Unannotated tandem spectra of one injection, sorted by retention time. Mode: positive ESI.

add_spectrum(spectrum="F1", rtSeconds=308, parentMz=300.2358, Mz=np.array([300.232,298.217,159.069,184.076,185.081,172.077,173.079,186.087,158.058,199.094,161.081,198.089,168.084]), intensity=np.array([999,609,223,194,148,91,76,65,23,21,20,19,19]))

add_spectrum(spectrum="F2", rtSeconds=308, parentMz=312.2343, Mz=np.array([198.094,312.235,172.079,159.067,184.074,188.071,175.065,310.217,173.081,240.139,185.092,226.120,186.061,162.057,170.061,189.075,296.205,286.221,158.061,202.091,146.058,224.109,227.131,245.111,160.075,212.106,296.344,268.161]), intensity=np.array([999,949,819,765,405,360,342,234,210,210,184,169,160,141,130,124,119,115,113,113,111,108,108,108,100,85,78,76]))

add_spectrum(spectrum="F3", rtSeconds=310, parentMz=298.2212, Mz=np.array([184.075,159.068,172.077,185.084,186.089,160.072,168.081,173.085,198.090,146.059,145.056,228.138]), intensity=np.array([999,721,494,407,178,124,94,66,66,41,37,32]))

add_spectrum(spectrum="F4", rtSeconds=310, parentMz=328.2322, Mz=np.array([326.245,172.077,328.230,159.069,310.209,175.061,158.061,173.082,199.096,162.055,325.240,160.074,183.068,174.050,186.094,185.080,214.126,188.067,184.070,224.105,178.092,176.098,311.231,196.076,145.077,101.030,146.069,193.058]), intensity=np.array([999,655,482,350,147,146,137,110,106,87,87,85,77,69,65,64,62,60,56,56,50,49,49,45,44,40,40,40]))

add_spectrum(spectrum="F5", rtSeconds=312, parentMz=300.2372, Mz=np.array([300.233,298.216,159.069,172.076,184.076,185.082,173.082,186.089,160.071,146.054,214.124,198.089]), intensity=np.array([999,228,179,124,102,44,38,31,30,10,9,8]))

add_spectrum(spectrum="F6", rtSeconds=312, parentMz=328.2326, Mz=np.array([326.248,172.076,159.071,199.093,160.076,173.083,184.076,176.074,200.100,186.083,174.078,242.145,226.127,162.056,198.092,202.084,216.103,158.057,147.065,175.066,81.068,325.227,322.969,310.220]), intensity=np.array([999,535,282,101,96,81,78,70,70,62,54,52,51,49,45,43,42,41,39,39,36,35,34,31]))

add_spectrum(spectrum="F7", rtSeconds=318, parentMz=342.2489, Mz=np.array([159.068,172.074,340.228,324.234,176.071,158.058,200.109,186.091,198.091,175.066,238.125,199.113,170.053,160.074,184.074,226.125,173.080,240.136,244.137,282.311,212.096,228.142,216.115,162.057,202.080,298.238,201.111,116.069]), intensity=np.array([999,476,398,386,261,227,224,197,197,168,145,125,122,116,113,105,102,102,102,99,93,93,90,87,87,87,84,81]))

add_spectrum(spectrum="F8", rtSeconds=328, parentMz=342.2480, Mz=np.array([342.245,159.069,172.076,162.054,186.093,160.073,200.107,175.064,324.231,173.081,158.057,198.094,188.071,185.085,184.075,176.069,244.137,161.078,199.097,226.120,183.063,214.118,228.138,216.104,144.043,95.079,325.227,340.237]), intensity=np.array([999,325,173,129,122,92,89,78,77,62,59,55,53,46,45,41,41,35,35,32,30,27,26,24,24,23,23,23]))

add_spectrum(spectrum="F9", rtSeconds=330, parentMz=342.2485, Mz=np.array([159.067,172.075,175.062,324.227,162.055,186.090,244.134,160.074,174.063,184.080,200.110,176.073,188.074,173.087,185.085,198.088,240.136,216.096,72.076,158.059,323.245,161.081,156.081,210.089,120.044,211.103,242.145,296.199]), intensity=np.array([999,497,377,332,251,234,234,193,193,193,160,154,150,137,126,126,108,102,85,78,78,74,72,72,67,65,65,65]))

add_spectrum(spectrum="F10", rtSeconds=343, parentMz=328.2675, Mz=np.array([328.263,159.070,326.244,172.075,184.076,199.065,185.083,160.059,123.122,120.037,249.179,270.180,284.197]), intensity=np.array([999,201,142,141,82,47,43,40,39,35,33,27,27]))

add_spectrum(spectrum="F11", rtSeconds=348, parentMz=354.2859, Mz=np.array([172.078,236.133,174.117,215.179,352.260,187.092,300.113,198.092,270.201,214.115,159.065,186.108,228.151,240.146]), intensity=np.array([999,269,203,191,191,185,185,173,144,138,120,120,114,114]))

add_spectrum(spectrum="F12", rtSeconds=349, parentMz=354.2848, Mz=np.array([172.073,173.088,186.089,352.253,162.191,286.210,159.064,270.190,272.174]), intensity=np.array([999,238,174,156,137,133,128,119,96]))

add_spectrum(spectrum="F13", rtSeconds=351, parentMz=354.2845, Mz=np.array([354.280,172.082,352.268,81.064,187.118,159.062,252.186,230.119,174.067,270.190,173.092,160.071,228.150,186.099,240.927,214.124,285.208]), intensity=np.array([999,263,131,66,62,58,57,55,51,51,49,46,46,42,42,40,37]))

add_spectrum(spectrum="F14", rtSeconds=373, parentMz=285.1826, Mz=np.array([175.066,186.054,160.070,176.070,189.085,159.070,202.089,216.097,199.101,147.065,158.062,187.061]), intensity=np.array([999,843,347,202,191,167,167,167,156,139,121,98]))

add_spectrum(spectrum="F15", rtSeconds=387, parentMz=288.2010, Mz=np.array([186.056,286.180,175.063,162.054,147.065,244.133,176.068,184.069,172.078,189.075,214.092,159.066,272.204,200.064,128.043,188.069,230.108,187.056,88.071,201.074,227.130,190.093,146.062,212.104,260.173,183.068,198.100,226.123]), intensity=np.array([999,883,583,242,172,169,161,156,129,126,126,121,121,98,96,96,96,91,86,83,83,81,76,68,66,61,61,58]))

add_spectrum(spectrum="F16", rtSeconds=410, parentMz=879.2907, Mz=np.array([471.102,473.099,172.117,472.105,474.105,116.052,173.116,218.124,128.139,286.034,475.085,288.027,268.026,509.053]), intensity=np.array([999,571,204,167,125,98,61,48,47,39,38,36,33,31]))

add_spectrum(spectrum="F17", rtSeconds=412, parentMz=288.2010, Mz=np.array([186.057,286.178,175.063,189.079,184.077,202.086,201.075,188.073,147.062,162.061,217.899,148.047,242.135,160.071,176.069,174.057,244.123,158.064,200.075,198.094,255.150,104.037,146.054,210.095,270.189]), intensity=np.array([999,893,521,415,336,328,261,213,190,142,142,126,122,118,118,103,103,99,99,95,91,87,83,83,75]))

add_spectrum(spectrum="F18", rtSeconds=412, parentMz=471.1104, Mz=np.array([172.114,368.351,311.294,116.056,328.314,369.361,312.290,468.454,286.028,137.988,103.096,370.365,85.065,184.165,363.941,129.149,394.380,109.103,383.132,471.108,122.113,199.091,288.034,469.414,427.305,468.346]), intensity=np.array([999,874,562,453,390,390,312,226,180,148,137,137,125,125,117,105,101,98,94,90,82,82,82,82,78,55]))

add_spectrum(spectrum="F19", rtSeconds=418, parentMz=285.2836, Mz=np.array([186.052,175.066,159.065,200.073,188.075,176.065,199.101,184.070,226.133,147.073,229.114,198.077,202.084,278.349,187.063,201.073,146.062,175.836,160.077,212.095,268.171,133.054,270.200,174.041,204.160]), intensity=np.array([999,346,272,263,241,188,175,153,153,145,131,127,127,123,118,118,110,110,101,101,101,92,92,88,83]))

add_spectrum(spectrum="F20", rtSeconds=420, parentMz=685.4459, Mz=np.array([685.439,497.274]), intensity=np.array([999,8]))

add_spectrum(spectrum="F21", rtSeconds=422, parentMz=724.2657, Mz=np.array([685.436,686.439,683.230,685.231,684.236,667.206,415.107]), intensity=np.array([999,331,325,105,82,39,35]))

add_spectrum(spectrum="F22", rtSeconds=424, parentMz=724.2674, Mz=np.array([685.441,686.443,683.236,685.238,684.243,667.201,686.231]), intensity=np.array([999,350,292,144,79,50,39]))

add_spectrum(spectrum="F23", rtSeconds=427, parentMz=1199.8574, Mz=np.array([537.396,538.395,685.436,686.435,539.398]), intensity=np.array([999,247,123,84,73]))

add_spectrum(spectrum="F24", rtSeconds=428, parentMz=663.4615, Mz=np.array([495.266,551.324,439.202,383.139,496.261,552.327,607.385,440.204,608.383,327.074,497.267,384.142,553.320,251.046,609.400,307.103,441.191,496.704]), intensity=np.array([999,817,712,476,360,311,254,222,129,108,94,74,71,51,41,40,39,31]))

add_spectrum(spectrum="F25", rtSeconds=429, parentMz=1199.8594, Mz=np.array([537.392,538.397,685.431,686.434,539.394]), intensity=np.array([999,264,123,66,63]))

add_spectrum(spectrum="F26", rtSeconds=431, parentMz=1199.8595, Mz=np.array([537.395,538.397,685.434,539.395,686.440]), intensity=np.array([999,242,141,63,49]))

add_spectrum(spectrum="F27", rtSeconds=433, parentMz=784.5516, Mz=np.array([122.098,552.321,123.102,327.338,124.093,495.263,663.450,439.207,198.984,551.370,607.381]), intensity=np.array([999,129,111,68,56,54,54,52,49,40,31]))

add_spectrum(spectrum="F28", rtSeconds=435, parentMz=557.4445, Mz=np.array([557.437,376.265,198.086,469.308,340.310,175.043,272.205,264.199,554.392]), intensity=np.array([999,115,107,96,88,84,84,76,52]))

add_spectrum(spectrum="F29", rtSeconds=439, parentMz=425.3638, Mz=np.array([423.320,407.300,95.084,365.230,408.303]), intensity=np.array([999,354,187,166,153]))

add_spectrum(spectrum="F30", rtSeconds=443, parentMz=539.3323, Mz=np.array([497.284,498.279,441.215,537.407,442.212,499.301,380.272,90.979,419.271,400.215,471.108,286.169,470.679,331.168,516.304,385.147,452.413,495.446]), intensity=np.array([999,434,233,217,101,100,74,58,45,43,43,42,42,39,34,32,31,31]))

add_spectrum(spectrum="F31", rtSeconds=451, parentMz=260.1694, Mz=np.array([260.167,175.065,147.068,176.071,188.074,146.061,159.072,186.092,133.055,190.087,258.160,202.090,118.063,189.078,162.055,184.080,146.927,148.073,169.075,174.059]), intensity=np.array([999,874,424,279,217,165,101,99,83,77,77,75,70,66,64,57,53,50,48,46]))

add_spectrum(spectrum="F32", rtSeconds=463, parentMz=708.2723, Mz=np.array([667.233,669.229,668.235,651.203,333.037,670.235,653.198,383.080,652.210,385.094,317.023,433.120,671.206,279.114,335.063,611.140,685.250,384.090,461.061,404.993,533.231,613.181,311.997,435.114,274.148,300.023,301.021,462.056]), intensity=np.array([999,505,208,182,126,108,100,85,78,77,74,65,62,53,51,51,51,47,44,42,42,42,36,36,35,35,34,34]))

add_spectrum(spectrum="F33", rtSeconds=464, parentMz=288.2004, Mz=np.array([288.197,286.180,186.057,175.063,188.069,159.066,147.068,189.077,172.069,187.052,176.065,174.087,129.091,199.064,162.061,202.088,160.038,192.084,198.088,214.151,270.272,270.126,203.086,215.122,243.127,146.065,226.151,170.060]), intensity=np.array([999,588,466,315,212,147,88,85,77,76,68,62,51,49,48,48,46,46,46,45,45,43,42,42,42,40,40,39]))

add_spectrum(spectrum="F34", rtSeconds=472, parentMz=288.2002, Mz=np.array([286.180,186.054,175.064,188.072,187.061,159.067,174.057,189.074,146.067,185.083,254.153,145.054,170.094,200.064,184.079,172.083,176.073,121.038,130.071,167.074,199.128,201.079,202.085,216.106,182.060,132.048,133.054,139.919]), intensity=np.array([999,909,648,302,253,216,216,208,196,175,147,143,139,135,118,114,106,102,102,98,98,94,94,94,90,86,86,86]))

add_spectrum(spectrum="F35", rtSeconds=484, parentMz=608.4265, Mz=np.array([608.429,605.854,129.992,161.098,576.396,204.143,265.963,606.864,228.094,606.419,562.418,509.489,162.127,488.418,605.414]), intensity=np.array([999,102,97,85,85,83,78,73,68,66,61,51,46,46,46]))

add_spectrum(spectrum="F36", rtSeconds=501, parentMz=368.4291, Mz=np.array([368.426,135.120,366.207]), intensity=np.array([999,97,56]))

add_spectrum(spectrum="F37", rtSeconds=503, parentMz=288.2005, Mz=np.array([175.062,286.180,186.060,188.071,147.065,187.056,159.064,202.085,131.061,158.061,198.103,227.121,162.053,176.056,228.140,229.104,177.055,146.057,238.125,183.068,212.104,160.056,200.075,189.087]), intensity=np.array([999,660,600,245,235,203,143,141,99,83,83,83,78,78,78,76,70,65,63,57,55,52,42,39]))

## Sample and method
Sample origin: Pseudomonas aeruginosa
Mass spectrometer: microTOF LC
Strain: PA14
Genotype: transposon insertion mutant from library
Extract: ethyl acetate/methanol
Title: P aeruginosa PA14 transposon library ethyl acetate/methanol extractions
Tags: proteomics
Repository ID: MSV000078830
